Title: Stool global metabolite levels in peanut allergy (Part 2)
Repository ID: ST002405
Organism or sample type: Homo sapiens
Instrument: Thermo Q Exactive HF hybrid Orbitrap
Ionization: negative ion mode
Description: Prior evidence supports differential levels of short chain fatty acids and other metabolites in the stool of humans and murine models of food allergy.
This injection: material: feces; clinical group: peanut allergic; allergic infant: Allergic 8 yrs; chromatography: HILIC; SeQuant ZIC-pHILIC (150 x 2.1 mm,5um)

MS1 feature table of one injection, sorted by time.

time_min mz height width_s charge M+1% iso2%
11.30 113.023 2.1e5 21 - - -
11.30 233.066 1.1e5 44 - - -
11.30 146.077 8.0e4 10 - - -
11.30 232.029 7.7e4 21 - - -
11.30 92.021 6.4e4 11 - - -
11.30 103.998 4.9e4 6 - - -
11.30 206.067 4.8e4 19 - - -
11.30 180.059 4.7e4 12 - - -
11.30 322.060 4.2e4 14 - - -
11.33 131.071 7.9e4 13 - - -
11.33 192.059 4.4e4 11 - - -
11.35 243.018 2.7e5 13 - - -
11.35 88.024 1.7e5 5 - - -
11.35 115.076 9.0e4 29 - - -
11.35 141.016 6.7e4 11 - - -
11.37 226.035 1.9e5 23 - - -
11.37 144.066 1.6e5 15 - - -
11.37 215.067 1.2e5 16 - - -
11.37 170.045 1.0e5 16 - - -
11.37 111.019 9.0e4 15 - - -
11.37 129.055 8.1e4 19 - - -
11.37 377.120 7.8e4 12 - - -
11.37 232.028 6.8e4 16 - - -
11.37 189.053 6.0e4 16 - - -
11.37 169.050 5.8e4 12 - - -
11.37 89.039 5.1e4 20 - - -
11.37 209.045 5.1e4 21 - - -
11.40 251.067 1.3e5 15 - - -
11.40 233.103 7.7e4 25 - - -
11.40 93.523 6.4e4 11 - - -
11.40 278.124 5.1e4 12 - - -
11.40 159.066 4.8e4 12 - - -
11.40 91.039 4.3e4 16 - - -
11.40 368.120 4.2e4 18 - - -
11.42 188.103 2.5e5 8 1 7 -
11.42 188.010 2.1e5 11 1 5 -
11.42 72.021 6.8e4 11 - - -
11.42 155.034 6.6e4 22 - - -
11.42 126.055 5.4e4 14 - - -
11.42 157.050 5.0e4 6 - - -
11.42 219.008 4.8e4 16 - - -
11.44 96.969 1.3e5 36 - - -
11.44 250.093 8.9e4 28 - - -
11.44 124.007 8.0e4 14 - - -
11.46 188.101 4.5e4 12 - - -
11.48 175.024 2.2e5 18 - - -
11.48 93.034 2.2e5 189 - - -
11.48 241.083 1.0e5 15 - - -
11.51 217.083 5.8e4 15 - - -
11.53 195.029 1.5e5 21 1 12 -
11.53 265.083 5.3e4 14 - - -
11.56 287.150 1.8e5 13 1 18 -
11.56 115.039 1.7e5 20 - - -
11.56 239.067 1.2e5 21 1 17 -
11.56 115.076 7.5e4 9 - - -
11.56 143.071 6.9e4 19 - - -
11.56 187.036 6.6e4 21 - - -
11.56 177.083 4.3e4 15 - - -
11.56 178.072 4.1e4 17 - - -
11.58 249.061 1.2e5 83 - - -
11.58 96.976 9.6e4 19 - - -
11.58 231.024 9.0e4 16 - - -
11.58 157.050 6.5e4 19 - - -
11.58 289.072 5.1e4 16 - - -
11.58 88.025 4.9e4 13 - - -
11.58 176.997 4.7e4 16 - - -
11.58 208.020 4.7e4 12 - - -
11.58 201.077 4.2e4 12 - - -
11.58 213.077 4.2e4 13 - - -
11.60 229.035 1.7e5 23 - - -
11.60 121.029 1.6e5 9 - - -
11.60 111.019 9.9e4 13 - - -
11.60 76.969 9.5e4 13 - - -
11.60 231.149 7.5e4 13 - - -
11.60 172.957 5.2e4 13 - - -
11.60 272.125 4.1e4 22 - - -
11.63 216.051 2.6e5 48 - - -
11.63 288.120 1.8e5 31 - - -
11.63 95.979 1.5e5 20 - - -
11.63 243.051 1.4e5 23 - - -
11.63 309.083 7.8e4 22 - - -
11.63 342.092 6.9e4 16 - - -
11.63 173.097 6.1e4 15 - - -
11.63 195.038 5.9e4 16 - - -
11.63 129.066 5.9e4 9 - - -
11.63 261.073 4.8e4 19 - - -
11.63 174.985 4.6e4 46 - - -
11.63 98.024 4.4e4 21 - - -
11.63 343.080 4.3e4 15 - - -
11.65 259.082 1.8e5 16 - - -
11.65 201.040 1.7e5 18 - - -
11.65 287.077 1.4e5 42 1 15 -
11.65 355.088 1.3e5 20 - - -
11.65 273.062 9.2e4 24 - - -
11.65 270.062 8.4e4 15 - - -
11.65 303.072 8.2e4 13 - - -
11.65 164.071 7.9e4 53 - - -
11.65 199.024 7.8e4 36 - - -
11.65 123.901 6.6e4 25 - - -
11.65 131.045 6.4e4 10 - - -
